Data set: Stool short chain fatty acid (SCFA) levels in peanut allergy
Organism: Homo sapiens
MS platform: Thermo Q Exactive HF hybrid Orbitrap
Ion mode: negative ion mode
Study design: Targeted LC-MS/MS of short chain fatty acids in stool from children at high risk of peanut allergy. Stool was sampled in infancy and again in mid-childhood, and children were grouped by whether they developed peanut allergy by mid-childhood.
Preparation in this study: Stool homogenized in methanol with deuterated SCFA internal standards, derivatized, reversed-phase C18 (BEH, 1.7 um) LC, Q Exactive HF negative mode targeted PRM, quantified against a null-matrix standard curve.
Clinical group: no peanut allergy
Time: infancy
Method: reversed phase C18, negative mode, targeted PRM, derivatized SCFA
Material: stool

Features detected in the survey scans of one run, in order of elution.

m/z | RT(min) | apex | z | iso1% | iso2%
206.8399 | 7.04 | 5.6e3 | - | - | -
236.0012 | 7.05 | 7.1e3 | - | - | -
172.8296 | 7.05 | 1.1e4 | - | - | -
311.8338 | 7.06 | 1.0e4 | - | - | -
195.0041 | 7.06 | 7.4e3 | - | - | -
168.9804 | 7.06 | 6.4e3 | - | - | -
341.0044 | 7.08 | 8.2e3 | - | - | -
207.0509 | 7.08 | 6.2e3 | - | - | -
295.0213 | 7.08 | 6.0e3 | - | - | -
190.9929 | 7.08 | 6.0e3 | - | - | -
339.9087 | 7.09 | 8.9e3 | - | - | -
158.0815 | 7.09 | 6.2e3 | - | - | -
175.9681 | 7.09 | 6.8e3 | - | - | -
226.8976 | 7.09 | 5.7e3 | - | - | -
288.0443 | 7.10 | 1.5e4 | - | - | -
277.0158 | 7.10 | 1.3e4 | - | - | -
242.0384 | 7.10 | 9.7e3 | - | - | -
378.0883 | 7.10 | 7.1e3 | - | - | -
243.0356 | 7.10 | 5.9e3 | - | - | -
333.0021 | 7.10 | 5.6e3 | - | - | -
233.0243 | 7.10 | 5.6e3 | - | - | -
293.1259 | 7.10 | 7.7e3 | - | - | -
287.9130 | 7.11 | 6.9e3 | - | - | -
321.9119 | 7.11 | 6.3e3 | - | - | -
222.8991 | 7.12 | 8.4e3 | - | - | -
288.9368 | 7.12 | 6.3e3 | - | - | -
165.0186 | 7.14 | 1.4e4 | - | - | -
361.0135 | 7.14 | 5.6e3 | - | - | -
182.9768 | 7.14 | 5.8e3 | - | - | -
229.9372 | 7.14 | 5.9e3 | - | - | -
429.8601 | 7.15 | 5.7e3 | - | - | -
190.9932 | 7.15 | 6.4e3 | - | - | -
229.9010 | 7.15 | 6.0e3 | - | - | -
168.9911 | 7.16 | 6.7e3 | - | - | -
170.8326 | 7.17 | 1.6e4 | - | - | -
168.9804 | 7.18 | 6.6e3 | - | - | -
212.9979 | 7.18 | 6.7e3 | - | - | -
263.0151 | 7.18 | 5.6e3 | - | - | -
180.0409 | 7.18 | 6.7e3 | - | - | -
181.0112 | 7.18 | 5.7e3 | - | - | -
409.0772 | 7.19 | 1.5e4 | - | - | -
285.0370 | 7.19 | 5.6e3 | - | - | -
387.0953 | 7.19 | 2.0e4 | - | - | -
263.0351 | 7.19 | 6.4e3 | - | - | -
370.8868 | 7.19 | 6.0e3 | - | - | -
211.0029 | 7.19 | 6.0e3 | - | - | -
377.0664 | 7.20 | 2.0e4 | - | - | -
379.0635 | 7.20 | 6.5e3 | - | - | -
320.9040 | 7.20 | 6.2e3 | - | - | -
358.9954 | 7.20 | 6.1e3 | - | - | -
413.0261 | 7.20 | 5.8e3 | - | - | -
170.9867 | 7.20 | 8.0e3 | - | - | -
311.0165 | 7.20 | 6.3e3 | - | - | -
333.0020 | 7.20 | 5.8e3 | - | - | -
318.8752 | 7.21 | 5.7e3 | - | - | -
396.1797 | 7.21 | 8.3e3 | - | - | -
185.0062 | 7.21 | 6.4e3 | - | - | -
297.0370 | 7.22 | 6.3e3 | - | - | -
436.8777 | 7.22 | 6.2e3 | - | - | -
337.8893 | 7.22 | 5.7e3 | - | - | -
317.8307 | 7.22 | 5.5e3 | - | - | -
195.9248 | 7.22 | 6.0e3 | - | - | -
291.8653 | 7.22 | 6.5e3 | - | - | -
170.9861 | 7.23 | 7.7e3 | - | - | -
210.9833 | 7.23 | 5.6e3 | - | - | -
304.9177 | 7.24 | 1.0e4 | - | - | -
183.0069 | 7.24 | 5.6e3 | - | - | -
429.8602 | 7.24 | 5.5e3 | - | - | -
267.8483 | 7.24 | 2.2e4 | - | - | -
218.9886 | 7.24 | 1.7e4 | - | - | -
193.9318 | 7.24 | 9.9e3 | - | - | -
320.9040 | 7.24 | 6.1e3 | - | - | -
355.8624 | 7.25 | 6.8e3 | - | - | -
395.0353 | 7.25 | 5.6e3 | - | - | -
372.9027 | 7.25 | 5.7e3 | - | - | -
209.1854 | 7.26 | 1.3e4 | - | - | -
187.8731 | 7.26 | 1.2e4 | - | - | -
296.1447 | 7.26 | 9.5e3 | - | - | -
173.0813 | 7.26 | 8.8e3 | - | - | -
314.8743 | 7.27 | 6.5e3 | - | - | -
175.9681 | 7.27 | 6.0e3 | - | - | -
293.1260 | 7.27 | 1.6e4 | - | - | -
301.0319 | 7.27 | 6.8e3 | - | - | -
309.8799 | 7.27 | 6.2e3 | - | - | -
295.8821 | 7.27 | 6.0e3 | - | - | -
326.9041 | 7.27 | 5.9e3 | - | - | -
189.8702 | 7.28 | 8.7e3 | - | - | -
257.9192 | 7.28 | 6.2e3 | - | - | -
157.0498 | 7.28 | 5.8e3 | - | - | -
259.9340 | 7.28 | 8.5e3 | - | - | -
305.9181 | 7.28 | 7.7e3 | - | - | -
225.1072 | 7.28 | 7.5e3 | - | - | -
214.1446 | 7.28 | 7.0e3 | - | - | -
429.8602 | 7.28 | 5.9e3 | - | - | -
158.0814 | 7.28 | 5.7e3 | - | - | -
353.0248 | 7.28 | 5.6e3 | - | - | -
182.0645 | 7.29 | 1.2e4 | - | - | -
190.9932 | 7.29 | 9.4e3 | - | - | -
221.0241 | 7.29 | 6.8e3 | - | - | -
195.0042 | 7.29 | 5.9e3 | - | - | -
337.8892 | 7.29 | 5.7e3 | - | - | -
313.0877 | 7.29 | 9.2e3 | - | - | -
252.0993 | 7.29 | 7.9e3 | - | - | -
233.0244 | 7.29 | 7.7e3 | - | - | -
151.0392 | 7.29 | 7.5e3 | - | - | -
274.0204 | 7.29 | 7.4e3 | - | - | -
218.9632 | 7.29 | 7.4e3 | - | - | -
229.9975 | 7.29 | 6.0e3 | - | - | -
400.9725 | 7.30 | 1.7e4 | - | - | -
257.0256 | 7.30 | 1.7e4 | - | - | -
326.9891 | 7.30 | 1.0e4 | - | - | -
174.9141 | 7.30 | 9.9e3 | - | - | -
296.8906 | 7.30 | 8.7e3 | - | - | -
203.8441 | 7.30 | 1.6e4 | - | - | -
160.9347 | 7.30 | 1.4e4 | - | - | -
190.9930 | 7.30 | 1.1e4 | - | - | -
310.1574 | 7.30 | 1.0e4 | - | - | -
171.9311 | 7.30 | 5.9e3 | - | - | -
368.0037 | 7.31 | 2.7e4 | - | - | -
392.9406 | 7.31 | 2.5e4 | - | - | -
166.9072 | 7.31 | 1.5e4 | - | - | -
372.9983 | 7.31 | 1.4e4 | - | - | -
402.0537 | 7.31 | 1.1e4 | - | - | -
250.0835 | 7.31 | 9.7e3 | - | - | -
374.0062 | 7.31 | 9.2e3 | - | - | -
330.0719 | 7.31 | 7.6e3 | - | - | -
229.9373 | 7.31 | 5.7e3 | - | - | -
366.9644 | 7.31 | 2.6e4 | - | - | -
364.0558 | 7.31 | 2.3e4 | - | - | -
369.9994 | 7.31 | 1.1e4 | - | - | -
190.9469 | 7.31 | 9.0e3 | - | - | -
247.0200 | 7.31 | 7.9e3 | - | - | -
215.0134 | 7.31 | 6.9e3 | - | - | -
357.9752 | 7.31 | 1.5e4 | - | - | -
219.8624 | 7.31 | 1.4e4 | - | - | -
367.9725 | 7.31 | 1.2e4 | - | - | -
303.0527 | 7.31 | 9.6e3 | - | - | -
380.0592 | 7.31 | 9.2e3 | - | - | -
219.8453 | 7.31 | 9.1e3 | - | - | -
236.8778 | 7.31 | 6.9e3 | - | - | -
202.9934 | 7.31 | 6.7e3 | - | - | -
222.9998 | 7.31 | 6.7e3 | - | - | -
305.0069 | 7.31 | 5.8e3 | - | - | -
364.0462 | 7.32 | 2.3e4 | - | - | -
380.0716 | 7.32 | 2.3e4 | - | - | -
179.0456 | 7.32 | 2.1e4 | - | - | -
191.0458 | 7.32 | 2.0e4 | - | - | -
235.9919 | 7.32 | 2.0e4 | - | - | -
180.8122 | 7.32 | 1.1e4 | - | - | -
307.8909 | 7.32 | 1.1e4 | - | - | -
159.9811 | 7.32 | 9.6e3 | - | - | -
356.1106 | 7.32 | 8.6e3 | - | - | -
211.8306 | 7.32 | 8.1e3 | - | - | -
402.9694 | 7.32 | 7.9e3 | - | - | -
240.9109 | 7.32 | 6.5e3 | - | - | -
181.0112 | 7.32 | 6.3e3 | - | - | -
226.8977 | 7.32 | 6.2e3 | - | - | -
236.0558 | 7.32 | 2.9e4 | - | - | -
374.9070 | 7.32 | 1.8e4 | - | - | -
180.9230 | 7.32 | 1.7e4 | - | - | -
170.9867 | 7.32 | 1.4e4 | - | - | -
268.0787 | 7.32 | 1.1e4 | - | - | -
339.0089 | 7.32 | 7.9e3 | - | - | -
366.0037 | 7.32 | 6.9e3 | - | - | -
191.0193 | 7.32 | 6.8e3 | - | - | -
206.8399 | 7.32 | 5.9e3 | - | - | -
285.0366 | 7.32 | 5.9e3 | - | - | -
199.0972 | 7.32 | 5.8e3 | - | - | -
184.8950 | 7.33 | 9.2e3 | - | - | -
233.0018 | 7.33 | 9.0e3 | - | - | -
359.9714 | 7.33 | 8.5e3 | - | - | -
296.0210 | 7.33 | 6.8e3 | - | - | -
314.8744 | 7.33 | 6.8e3 | - | - | -
263.0153 | 7.33 | 6.1e3 | - | - | -
169.0475 | 7.33 | 6.0e3 | - | - | -
320.9040 | 7.33 | 5.8e3 | - | - | -
189.9207 | 7.34 | 1.4e4 | - | - | -
256.8466 | 7.34 | 8.0e3 | - | - | -
196.8849 | 7.34 | 7.3e3 | - | - | -
222.8991 | 7.34 | 6.9e3 | - | - | -
291.8654 | 7.34 | 6.3e3 | - | - | -
176.8167 | 7.34 | 2.1e4 | - | - | -
274.9964 | 7.34 | 1.8e4 | - | - | -
234.1146 | 7.34 | 1.7e4 | - | - | -
236.7588 | 7.34 | 1.7e4 | - | - | -
227.0111 | 7.34 | 1.2e4 | - | - | -
190.9932 | 7.34 | 1.0e4 | - | - | -
387.0105 | 7.34 | 6.9e3 | - | - | -
420.2148 | 7.34 | 2.4e4 | - | - | -
203.1478 | 7.34 | 2.0e4 | - | - | -
254.9899 | 7.34 | 2.0e4 | - | - | -
235.9893 | 7.34 | 1.9e4 | - | - | -
311.0824 | 7.34 | 1.0e4 | - | - | -
215.0135 | 7.34 | 9.4e3 | - | - | -
363.8700 | 7.34 | 5.6e3 | - | - | -
384.9947 | 7.35 | 6.3e3 | - | - | -
302.4048 | 7.35 | 6.3e3 | - | - | -
155.0118 | 7.35 | 7.9e3 | - | - | -
229.9975 | 7.35 | 6.7e3 | - | - | -
171.9311 | 7.35 | 6.5e3 | - | - | -
362.1728 | 7.36 | 1.7e4 | - | - | -
243.0095 | 7.36 | 8.5e3 | - | - | -
263.8897 | 7.36 | 7.4e3 | - | - | -
207.9836 | 7.36 | 7.2e3 | - | - | -
321.9120 | 7.36 | 5.6e3 | - | - | -
236.0012 | 7.37 | 6.1e3 | - | - | -
216.9928 | 7.37 | 6.3e3 | - | - | -
274.0205 | 7.37 | 5.9e3 | - | - | -
207.0508 | 7.37 | 5.7e3 | - | - | -
307.8753 | 7.37 | 9.4e3 | - | - | -
242.8748 | 7.37 | 6.5e3 | - | - | -
332.9224 | 7.37 | 5.6e3 | - | - | -
245.0023 | 7.37 | 5.6e3 | - | - | -
314.8512 | 7.38 | 6.8e3 | - | - | -
240.9109 | 7.38 | 6.5e3 | - | - | -
157.0499 | 7.38 | 5.8e3 | - | - | -
233.0244 | 7.38 | 5.5e3 | - | - | -
334.1187 | 7.38 | 9.0e3 | - | - | -
169.0482 | 7.38 | 6.4e3 | - | - | -
318.8753 | 7.38 | 6.1e3 | - | - | -
364.1326 | 7.39 | 8.5e3 | - | - | -
333.9385 | 7.39 | 6.4e3 | - | - | -
332.1216 | 7.39 | 2.6e4 | - | - | -
164.8969 | 7.39 | 6.4e3 | - | - | -
311.8524 | 7.39 | 5.6e3 | - | - | -
359.1407 | 7.40 | 2.3e4 | - | - | -
233.0682 | 7.40 | 1.4e4 | - | - | -
170.9868 | 7.40 | 1.3e4 | - | - | -
259.0209 | 7.40 | 5.7e3 | - | - | -
393.0359 | 7.40 | 5.6e3 | - | - | -
294.0737 | 7.40 | 7.9e3 | - | - | -
372.9028 | 7.40 | 5.6e3 | - | - | -
302.8993 | 7.41 | 9.0e3 | - | - | -
173.0813 | 7.41 | 8.6e3 | - | - | -
279.0739 | 7.41 | 5.9e3 | - | - | -
319.0226 | 7.41 | 6.0e3 | - | - | -
332.9225 | 7.41 | 5.6e3 | - | - | -
265.8902 | 7.42 | 1.3e4 | - | - | -
201.9058 | 7.42 | 1.2e4 | - | - | -
254.9172 | 7.42 | 7.1e3 | - | - | -
218.9859 | 7.42 | 1.2e4 | - | - | -
265.8512 | 7.43 | 3.1e4 | - | - | -
218.9632 | 7.43 | 6.7e3 | - | - | -
155.8649 | 7.43 | 7.5e3 | - | - | -
170.9868 | 7.44 | 1.3e4 | - | - | -
190.9932 | 7.44 | 9.3e3 | - | - | -
161.0024 | 7.44 | 6.9e3 | - | - | -
317.8307 | 7.44 | 6.0e3 | - | - | -
274.0206 | 7.44 | 5.9e3 | - | - | -
251.8223 | 7.44 | 7.2e3 | - | - | -
337.8895 | 7.44 | 5.7e3 | - | - | -
236.7589 | 7.45 | 6.3e3 | - | - | -
362.9415 | 7.45 | 6.1e3 | - | - | -
215.0135 | 7.45 | 6.2e3 | - | - | -
259.8164 | 7.46 | 1.4e4 | - | - | -
178.0252 | 7.46 | 1.2e4 | - | - | -
190.9931 | 7.47 | 9.5e3 | - | - | -
297.0170 | 7.47 | 6.5e3 | - | - | -
279.0101 | 7.47 | 5.5e3 | - | - | -
321.1922 | 7.48 | 2.7e4 | - | - | -
299.0268 | 7.48 | 1.4e4 | - | - | -
363.0432 | 7.48 | 9.7e3 | - | - | -
181.0113 | 7.48 | 6.8e3 | - | - | -
170.9868 | 7.48 | 1.6e4 | - | - | -
311.8523 | 7.48 | 6.1e3 | - | - | -
332.9225 | 7.48 | 5.6e3 | - | - | -
164.9282 | 7.49 | 7.5e3 | - | - | -
168.9912 | 7.49 | 6.5e3 | - | - | -
291.8654 | 7.50 | 5.6e3 | - | - | -
172.9291 | 7.51 | 5.9e3 | - | - | -
235.8635 | 7.51 | 1.3e4 | - | - | -
233.0041 | 7.51 | 8.1e3 | - | - | -
399.9204 | 7.52 | 6.9e3 | - | - | -
151.0392 | 7.52 | 5.7e3 | - | - | -
153.0161 | 7.52 | 6.7e3 | - | - | -
182.9768 | 7.52 | 6.1e3 | - | - | -
157.0499 | 7.52 | 5.8e3 | - | - | -
436.8777 | 7.52 | 5.5e3 | - | - | -
295.0413 | 7.53 | 5.8e3 | - | - | -
291.8840 | 7.53 | 6.9e3 | - | - | -
165.0184 | 7.54 | 1.3e4 | - | - | -
222.9109 | 7.54 | 8.1e3 | - | - | -
348.9908 | 7.54 | 1.1e4 | - | - | -
353.0249 | 7.54 | 6.5e3 | - | - | -
161.0024 | 7.54 | 5.7e3 | - | - | -
190.9932 | 7.55 | 1.2e4 | - | - | -
170.9868 | 7.57 | 1.4e4 | - | - | -
208.0361 | 7.58 | 1.5e4 | - | - | -
326.9042 | 7.58 | 5.6e3 | - | - | -
285.0370 | 7.58 | 6.5e3 | - | - | -
273.9237 | 7.58 | 5.7e3 | - | - | -
190.9932 | 7.59 | 1.1e4 | - | - | -
376.1680 | 7.59 | 8.6e3 | - | - | -
330.8996 | 7.59 | 8.5e3 | - | - | -
355.0207 | 7.59 | 5.6e3 | - | - | -
365.0082 | 7.59 | 6.0e3 | - | - | -
337.0133 | 7.60 | 6.0e3 | - | - | -
210.9833 | 7.61 | 5.9e3 | - | - | -
170.9867 | 7.61 | 1.6e4 | - | - | -
295.0214 | 7.61 | 5.6e3 | - | - | -
235.9903 | 7.62 | 2.3e4 | - | - | -
274.0205 | 7.62 | 6.1e3 | - | - | -
190.9932 | 7.62 | 1.2e4 | - | - | -
229.9373 | 7.62 | 5.9e3 | - | - | -
262.9762 | 7.64 | 2.2e4 | - | - | -
170.9868 | 7.64 | 1.5e4 | - | - | -
164.8969 | 7.65 | 6.1e3 | - | - | -
174.9142 | 7.66 | 6.3e3 | - | - | -
214.0484 | 7.66 | 7.8e3 | - | - | -
171.9311 | 7.68 | 5.6e3 | - | - | -
340.0791 | 7.68 | 7.6e3 | - | - | -
307.8564 | 7.68 | 7.1e3 | - | - | -
201.0541 | 7.68 | 7.1e3 | - | - | -
317.8307 | 7.68 | 6.0e3 | - | - | -
294.0736 | 7.69 | 1.8e4 | - | - | -
170.9867 | 7.69 | 1.5e4 | - | - | -
177.0398 | 7.69 | 5.6e3 | - | - | -
442.8946 | 7.69 | 8.6e3 | - | - | -
363.1316 | 7.70 | 1.1e4 | - | - | -
171.1020 | 7.70 | 1.2e4 | - | - | -
369.0197 | 7.70 | 6.8e3 | - | - | -
216.9928 | 7.70 | 5.7e3 | - | - | -
252.0628 | 7.71 | 9.6e3 | - | - | -
207.9841 | 7.71 | 7.8e3 | - | - | -
314.8511 | 7.71 | 6.4e3 | - | - | -
355.0206 | 7.71 | 6.0e3 | - | - | -
151.0392 | 7.71 | 5.7e3 | - | - | -
387.0105 | 7.71 | 6.9e3 | - | - | -
221.0241 | 7.71 | 5.9e3 | - | - | -
332.9224 | 7.71 | 5.5e3 | - | - | -
168.9911 | 7.72 | 6.2e3 | - | - | -
191.0193 | 7.72 | 5.5e3 | - | - | -
166.9261 | 7.73 | 1.0e4 | - | - | -
269.0343 | 7.73 | 6.0e3 | - | - | -
277.0158 | 7.73 | 8.2e3 | - | - | -
224.0279 | 7.73 | 7.0e3 | - | - | -
365.9041 | 7.73 | 6.5e3 | - | - | -
242.0385 | 7.73 | 9.2e3 | - | - | -
266.0786 | 7.73 | 6.6e3 | - | - | -
195.9242 | 7.73 | 5.9e3 | - | - | -
375.9333 | 7.73 | 5.6e3 | - | - | -
288.0444 | 7.74 | 1.5e4 | - | - | -
170.9868 | 7.74 | 1.6e4 | - | - | -
165.0186 | 7.74 | 1.3e4 | - | - | -
222.9835 | 7.74 | 7.7e3 | - | - | -
185.0062 | 7.74 | 6.7e3 | - | - | -
291.8840 | 7.75 | 6.1e3 | - | - | -
179.0344 | 7.76 | 8.9e3 | - | - | -
202.9935 | 7.76 | 7.0e3 | - | - | -
274.0206 | 7.76 | 6.1e3 | - | - | -
218.9632 | 7.76 | 6.0e3 | - | - | -
179.0708 | 7.77 | 5.8e3 | - | - | -
230.9088 | 7.77 | 6.7e3 | - | - | -
215.0134 | 7.77 | 6.2e3 | - | - | -
271.0414 | 7.78 | 8.7e3 | - | - | -
243.0093 | 7.78 | 7.0e3 | - | - | -
259.0210 | 7.78 | 6.4e3 | - | - | -
356.9999 | 7.78 | 5.5e3 | - | - | -
294.9820 | 7.79 | 1.5e4 | - | - | -
151.0004 | 7.79 | 6.6e3 | - | - | -
264.9945 | 7.79 | 6.5e3 | - | - | -
295.8820 | 7.79 | 6.2e3 | - | - | -
297.0006 | 7.79 | 5.6e3 | - | - | -
213.0153 | 7.80 | 3.1e4 | - | - | -
228.9028 | 7.80 | 8.4e3 | - | - | -
168.0296 | 7.80 | 8.8e3 | - | - | -
251.8223 | 7.80 | 7.0e3 | - | - | -
226.8977 | 7.80 | 6.0e3 | - | - | -
166.9261 | 7.81 | 9.2e3 | - | - | -
174.9981 | 7.81 | 8.9e3 | - | - | -
216.9927 | 7.81 | 6.7e3 | - | - | -
309.8705 | 7.81 | 5.7e3 | - | - | -
355.0039 | 7.81 | 6.2e3 | - | - | -
233.0243 | 7.81 | 6.0e3 | - | - | -
338.1592 | 7.82 | 8.4e3 | - | - | -
311.0165 | 7.82 | 7.3e3 | - | - | -
222.8991 | 7.82 | 6.3e3 | - | - | -
170.9867 | 7.82 | 1.4e4 | - | - | -
174.9139 | 7.83 | 8.7e3 | - | - | -
320.0867 | 7.83 | 1.2e4 | - | - | -
350.9876 | 7.83 | 1.1e4 | - | - | -
315.0951 | 7.83 | 1.1e4 | - | - | -
301.1760 | 7.83 | 9.5e3 | - | - | -
303.1856 | 7.83 | 8.2e3 | - | - | -
207.8774 | 7.83 | 7.7e3 | - | - | -
195.9241 | 7.83 | 6.0e3 | - | - | -
236.7589 | 7.83 | 5.6e3 | - | - | -
193.0502 | 7.83 | 5.6e3 | - | - | -
348.9896 | 7.84 | 1.3e4 | - | - | -
288.0760 | 7.84 | 1.3e4 | - | - | -
189.1128 | 7.84 | 1.2e4 | - | - | -
317.8307 | 7.84 | 6.0e3 | - | - | -
370.8869 | 7.85 | 6.3e3 | - | - | -
242.0799 | 7.85 | 5.6e3 | - | - | -
361.0134 | 7.86 | 7.0e3 | - | - | -
352.9883 | 7.86 | 5.9e3 | - | - | -
235.8634 | 7.86 | 1.4e4 | - | - | -
228.9085 | 7.86 | 7.9e3 | - | - | -
202.1163 | 7.86 | 5.7e3 | - | - | -
271.0050 | 7.86 | 7.2e3 | - | - | -
